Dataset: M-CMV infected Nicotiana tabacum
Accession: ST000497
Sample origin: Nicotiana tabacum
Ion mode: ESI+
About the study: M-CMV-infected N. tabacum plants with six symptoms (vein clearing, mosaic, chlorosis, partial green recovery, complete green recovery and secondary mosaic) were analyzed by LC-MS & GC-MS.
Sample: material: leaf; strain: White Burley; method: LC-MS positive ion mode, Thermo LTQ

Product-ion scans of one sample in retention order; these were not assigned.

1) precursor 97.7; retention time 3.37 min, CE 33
major (over 40%): m/z 97.9
minor (up to 10%): m/z 54.9, 68.9

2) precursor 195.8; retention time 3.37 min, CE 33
major (over 40%): m/z 163.9
moderate (10 to 40%): m/z 163.1
minor (up to 10%): m/z 177.1, 178.1, 181.8

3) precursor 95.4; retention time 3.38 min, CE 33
major (over 40%): m/z 94.9, 95.8
moderate (10 to 40%): m/z 94.0

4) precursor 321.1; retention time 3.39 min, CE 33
major (over 40%): m/z 182.1
moderate (10 to 40%): m/z 303.1
minor (up to 10%): m/z 164.1, 302.1

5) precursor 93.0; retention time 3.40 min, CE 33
major (over 40%): m/z 92.8
minor (up to 10%): m/z 60.9, 74.1

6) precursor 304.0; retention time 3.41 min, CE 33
major (over 40%): m/z 286.8
moderate (10 to 40%): m/z 199.0, 286.1
minor (up to 10%): m/z 285.3

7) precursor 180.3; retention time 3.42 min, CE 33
major (over 40%): m/z 132.9, 134.0, 163.0
moderate (10 to 40%): m/z 135.1, 161.9
minor (up to 10%): m/z 132.1, 147.0, 148.1, 149.0, 151.1, 152.0, 160.9

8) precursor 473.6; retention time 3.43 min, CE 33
major (over 40%): m/z 163.1
minor (up to 10%): m/z 164.1, 375.5

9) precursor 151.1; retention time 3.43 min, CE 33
major (over 40%): m/z 123.0
moderate (10 to 40%): m/z 124.1, 151.0
minor (up to 10%): m/z 122.2

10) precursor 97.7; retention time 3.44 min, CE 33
major (over 40%): m/z 97.9
minor (up to 10%): m/z 68.9

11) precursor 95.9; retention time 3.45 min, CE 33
major (over 40%): m/z 94.9, 95.9

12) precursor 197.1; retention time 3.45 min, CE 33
major (over 40%): m/z 134.9, 179.2
moderate (10 to 40%): m/z 161.0, 163.9
minor (up to 10%): m/z 106.9, 133.1, 164.9, 178.6

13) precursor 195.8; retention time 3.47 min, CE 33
major (over 40%): m/z 163.9
moderate (10 to 40%): m/z 163.0
minor (up to 10%): m/z 177.1, 178.0, 178.9, 181.7

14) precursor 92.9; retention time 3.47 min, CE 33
major (over 40%): m/z 93.0
minor (up to 10%): m/z 64.0

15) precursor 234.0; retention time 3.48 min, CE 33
major (over 40%): m/z 217.0

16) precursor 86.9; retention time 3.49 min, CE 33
major (over 40%): m/z 86.9
minor (up to 10%): m/z 68.9, 70.0

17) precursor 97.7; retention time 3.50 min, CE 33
major (over 40%): m/z 97.9
minor (up to 10%): m/z 54.9, 69.1, 69.9

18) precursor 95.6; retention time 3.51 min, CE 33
major (over 40%): m/z 94.8, 95.9

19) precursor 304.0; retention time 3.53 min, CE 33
major (over 40%): m/z 286.8
moderate (10 to 40%): m/z 199.0
minor (up to 10%): m/z 110.9, 271.3, 285.3

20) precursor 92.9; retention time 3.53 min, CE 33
major (over 40%): m/z 92.9
minor (up to 10%): m/z 60.9, 74.1

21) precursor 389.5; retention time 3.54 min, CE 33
major (over 40%): m/z 313.2, 325.3, 371.3, 372.3
moderate (10 to 40%): m/z 314.2, 326.3, 343.3
minor (up to 10%): m/z 324.3, 342.4, 344.3, 370.5

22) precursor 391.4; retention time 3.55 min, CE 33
major (over 40%): m/z 314.3, 326.3, 372.3
moderate (10 to 40%): m/z 313.2, 315.2, 327.3, 344.2, 373.3
minor (up to 10%): m/z 149.0, 325.3, 343.3, 345.3, 374.4

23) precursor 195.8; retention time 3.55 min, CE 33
major (over 40%): m/z 163.9
moderate (10 to 40%): m/z 162.9
minor (up to 10%): m/z 177.1, 178.1, 179.0, 181.7

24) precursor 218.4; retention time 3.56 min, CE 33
major (over 40%): m/z 200.1
moderate (10 to 40%): m/z 88.0, 102.0, 105.9, 201.1
minor (up to 10%): m/z 69.9, 155.1, 173.0, 174.0, 199.2

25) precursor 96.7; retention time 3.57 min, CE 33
major (over 40%): m/z 96.9
minor (up to 10%): m/z 68.9

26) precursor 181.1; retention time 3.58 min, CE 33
major (over 40%): m/z 133.0, 134.0
moderate (10 to 40%): m/z 135.1
minor (up to 10%): m/z 136.1, 160.9, 162.0

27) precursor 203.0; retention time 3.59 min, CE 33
major (over 40%): m/z 159.1
moderate (10 to 40%): m/z 185.2
minor (up to 10%): m/z 158.2, 160.1, 168.2

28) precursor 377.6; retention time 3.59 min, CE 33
major (over 40%): m/z 358.5, 359.4
moderate (10 to 40%): m/z 226.0, 227.1, 313.2, 314.3, 332.4, 333.3, 334.3, 344.3, 345.3, 360.5
minor (up to 10%): m/z 248.3, 330.1

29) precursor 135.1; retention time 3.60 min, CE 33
major (over 40%): m/z 135.0
minor (up to 10%): m/z 89.1

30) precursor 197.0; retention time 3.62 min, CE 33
major (over 40%): m/z 163.0, 164.0, 180.1
moderate (10 to 40%): m/z 165.0, 178.1, 179.1
minor (up to 10%): m/z 134.9, 141.1, 150.2, 155.1, 166.0, 168.0, 169.2, 181.0

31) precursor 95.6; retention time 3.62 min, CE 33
major (over 40%): m/z 94.9, 95.9

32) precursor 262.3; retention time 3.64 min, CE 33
major (over 40%): m/z 200.3
moderate (10 to 40%): m/z 201.3, 244.2
minor (up to 10%): m/z 245.3

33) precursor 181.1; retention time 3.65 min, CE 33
major (over 40%): m/z 133.1, 134.0
moderate (10 to 40%): m/z 135.0
minor (up to 10%): m/z 131.9, 136.0, 160.9, 162.0, 163.0

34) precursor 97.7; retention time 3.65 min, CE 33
major (over 40%): m/z 97.9
minor (up to 10%): m/z 69.0

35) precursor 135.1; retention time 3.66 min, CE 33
major (over 40%): m/z 135.1
moderate (10 to 40%): m/z 89.0

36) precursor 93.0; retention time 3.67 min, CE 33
major (over 40%): m/z 92.9
minor (up to 10%): m/z 60.8, 63.9

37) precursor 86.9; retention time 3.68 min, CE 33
major (over 40%): m/z 85.9, 86.8

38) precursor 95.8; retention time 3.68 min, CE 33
major (over 40%): m/z 94.9, 95.8

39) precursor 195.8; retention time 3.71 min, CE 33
major (over 40%): m/z 163.9
moderate (10 to 40%): m/z 163.2
minor (up to 10%): m/z 134.0, 177.1, 178.1, 179.0, 181.8

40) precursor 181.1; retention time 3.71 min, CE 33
major (over 40%): m/z 132.9, 133.9
moderate (10 to 40%): m/z 135.0, 163.0
minor (up to 10%): m/z 132.0, 148.9, 161.9

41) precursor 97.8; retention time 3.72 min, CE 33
major (over 40%): m/z 98.0
minor (up to 10%): m/z 69.0, 69.9, 95.1

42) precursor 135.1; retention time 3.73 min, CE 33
major (over 40%): m/z 135.1
moderate (10 to 40%): m/z 89.0
minor (up to 10%): m/z 88.1, 102.9, 106.9, 116.0, 117.0

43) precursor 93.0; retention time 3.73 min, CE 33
major (over 40%): m/z 92.8
minor (up to 10%): m/z 60.9, 72.9

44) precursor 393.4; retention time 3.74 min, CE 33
major (over 40%): m/z 148.9, 149.9, 203.1, 231.1, 261.1
moderate (10 to 40%): m/z 185.1, 200.7, 262.2, 273.2, 279.4, 280.1, 361.3, 374.4, 375.3

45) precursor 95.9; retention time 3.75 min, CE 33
major (over 40%): m/z 94.9, 95.9

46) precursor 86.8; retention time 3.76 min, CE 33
major (over 40%): m/z 85.9, 86.8

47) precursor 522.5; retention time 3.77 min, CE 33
major (over 40%): m/z 329.2, 504.4
moderate (10 to 40%): m/z 192.1, 328.2, 330.3, 503.6, 505.4
minor (up to 10%): m/z 193.2, 227.2, 311.3, 313.3, 325.2, 331.2, 458.3

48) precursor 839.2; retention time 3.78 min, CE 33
major (over 40%): m/z 821.2
moderate (10 to 40%): m/z 659.4
minor (up to 10%): m/z 554.3, 627.5, 677.3, 788.4, 789.3, 802.4, 803.5

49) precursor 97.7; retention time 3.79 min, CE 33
major (over 40%): m/z 97.9
minor (up to 10%): m/z 54.9, 68.9

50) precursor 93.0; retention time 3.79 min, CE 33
major (over 40%): m/z 91.8, 92.9

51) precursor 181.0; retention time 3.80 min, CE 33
major (over 40%): m/z 132.9, 134.1
moderate (10 to 40%): m/z 135.0, 163.0
minor (up to 10%): m/z 148.9, 160.9, 162.1

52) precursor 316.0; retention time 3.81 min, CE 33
major (over 40%): m/z 298.9
minor (up to 10%): m/z 271.2, 283.2, 287.3, 297.4

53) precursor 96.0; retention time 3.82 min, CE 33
major (over 40%): m/z 94.9, 95.9

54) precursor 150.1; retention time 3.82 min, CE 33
major (over 40%): m/z 150.0
moderate (10 to 40%): m/z 123.1, 131.0, 132.1
minor (up to 10%): m/z 122.0, 130.0, 133.0, 148.3

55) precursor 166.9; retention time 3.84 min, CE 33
major (over 40%): m/z 134.9, 149.9
moderate (10 to 40%): m/z 121.0, 149.0
minor (up to 10%): m/z 80.9, 92.9, 107.0, 119.9, 123.0, 138.0, 139.0, 148.0, 152.9, 167.1

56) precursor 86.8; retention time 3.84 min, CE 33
major (over 40%): m/z 86.9
minor (up to 10%): m/z 68.9

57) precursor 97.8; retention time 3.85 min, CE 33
major (over 40%): m/z 98.0
minor (up to 10%): m/z 68.9

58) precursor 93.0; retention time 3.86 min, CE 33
major (over 40%): m/z 92.9
minor (up to 10%): m/z 61.0, 64.8, 74.8

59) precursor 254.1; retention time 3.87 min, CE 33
major (over 40%): m/z 236.9
minor (up to 10%): m/z 149.0

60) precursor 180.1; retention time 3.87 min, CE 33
major (over 40%): m/z 133.0, 134.0, 163.1
moderate (10 to 40%): m/z 131.9, 135.0, 162.4
minor (up to 10%): m/z 146.9, 148.0, 151.1, 152.1, 161.1, 180.2

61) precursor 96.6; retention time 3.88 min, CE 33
major (over 40%): m/z 95.8, 97.0

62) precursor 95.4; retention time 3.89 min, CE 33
major (over 40%): m/z 94.9, 95.9
minor (up to 10%): m/z 93.9

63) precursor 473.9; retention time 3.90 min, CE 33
major (over 40%): m/z 280.2, 328.3, 375.0, 391.6, 392.6, 393.4, 412.4, 454.5, 455.2, 456.1, 457.0, 457.8, 458.6, 464.5

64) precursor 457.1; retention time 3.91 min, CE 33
major (over 40%): m/z 191.2, 439.0
moderate (10 to 40%): m/z 209.2, 421.1
minor (up to 10%): m/z 133.1, 165.1, 403.2, 411.2

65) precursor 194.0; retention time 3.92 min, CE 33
major (over 40%): m/z 166.0
minor (up to 10%): m/z 167.0

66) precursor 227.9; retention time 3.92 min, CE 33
major (over 40%): m/z 211.0

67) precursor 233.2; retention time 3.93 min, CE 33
major (over 40%): m/z 215.1
moderate (10 to 40%): m/z 198.1, 199.9, 216.1
minor (up to 10%): m/z 171.1, 174.0, 176.0, 177.2, 187.0, 191.1, 197.2, 201.0, 205.2, 213.8

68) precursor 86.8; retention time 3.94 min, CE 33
major (over 40%): m/z 86.0, 86.8

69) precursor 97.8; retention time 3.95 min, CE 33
major (over 40%): m/z 97.9
minor (up to 10%): m/z 68.8, 94.9

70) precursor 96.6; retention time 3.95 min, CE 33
major (over 40%): m/z 95.9, 96.9

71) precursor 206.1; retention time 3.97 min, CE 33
major (over 40%): m/z 188.9
minor (up to 10%): m/z 170.0, 187.1

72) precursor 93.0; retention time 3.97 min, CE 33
major (over 40%): m/z 92.8
minor (up to 10%): m/z 60.0, 60.8, 74.0

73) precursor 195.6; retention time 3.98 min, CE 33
major (over 40%): m/z 150.0
moderate (10 to 40%): m/z 163.9
minor (up to 10%): m/z 149.0, 162.9

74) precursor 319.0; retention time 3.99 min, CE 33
major (over 40%): m/z 300.2, 301.2
moderate (10 to 40%): m/z 150.9, 246.1, 272.2, 273.1, 275.1, 283.4, 286.2, 287.3, 288.4, 290.3, 292.5, 302.3

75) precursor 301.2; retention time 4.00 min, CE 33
major (over 40%): m/z 133.0, 134.0
moderate (10 to 40%): m/z 271.3
minor (up to 10%): m/z 132.2, 135.1, 270.2

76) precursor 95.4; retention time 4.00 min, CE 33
major (over 40%): m/z 95.8
minor (up to 10%): m/z 66.9

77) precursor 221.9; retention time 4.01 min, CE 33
major (over 40%): m/z 203.1, 204.2
moderate (10 to 40%): m/z 161.0, 163.1, 165.0, 175.1, 177.1, 178.2, 189.0, 190.0, 193.1, 193.9, 205.2, 206.8

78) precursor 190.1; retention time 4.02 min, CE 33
major (over 40%): m/z 172.9
minor (up to 10%): m/z 155.1

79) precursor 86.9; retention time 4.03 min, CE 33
major (over 40%): m/z 85.9, 86.9

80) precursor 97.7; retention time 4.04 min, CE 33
major (over 40%): m/z 97.9
minor (up to 10%): m/z 55.0, 68.8, 70.0

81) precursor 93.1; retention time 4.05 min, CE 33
major (over 40%): m/z 92.9
minor (up to 10%): m/z 60.8, 74.0, 74.9

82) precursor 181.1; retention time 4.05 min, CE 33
major (over 40%): m/z 132.9, 134.0
moderate (10 to 40%): m/z 135.1, 163.0
minor (up to 10%): m/z 148.9, 161.0, 162.1, 164.1

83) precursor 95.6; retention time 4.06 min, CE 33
major (over 40%): m/z 94.9, 95.9

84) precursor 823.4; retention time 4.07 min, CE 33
major (over 40%): m/z 538.3, 659.3, 660.4, 700.2, 805.4
moderate (10 to 40%): m/z 506.3, 611.4, 627.3, 628.3, 643.6, 668.3, 773.3, 791.4, 804.6

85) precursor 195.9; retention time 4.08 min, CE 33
major (over 40%): m/z 164.0
moderate (10 to 40%): m/z 163.1
minor (up to 10%): m/z 134.1, 135.0, 177.2, 178.0, 179.1, 181.6

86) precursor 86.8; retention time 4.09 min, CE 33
major (over 40%): m/z 86.9
minor (up to 10%): m/z 68.9

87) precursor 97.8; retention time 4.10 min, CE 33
major (over 40%): m/z 97.9
minor (up to 10%): m/z 55.0, 68.9, 94.9

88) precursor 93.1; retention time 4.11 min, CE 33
major (over 40%): m/z 93.0
minor (up to 10%): m/z 60.9

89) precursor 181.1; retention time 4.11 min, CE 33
major (over 40%): m/z 163.1
minor (up to 10%): m/z 125.0, 133.1, 134.1

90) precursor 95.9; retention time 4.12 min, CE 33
major (over 40%): m/z 95.9
minor (up to 10%): m/z 67.1

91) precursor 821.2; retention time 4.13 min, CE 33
major (over 40%): m/z 627.3, 659.3
moderate (10 to 40%): m/z 641.5, 658.7, 803.6
minor (up to 10%): m/z 285.2, 303.2, 583.4, 788.8, 789.4, 802.7
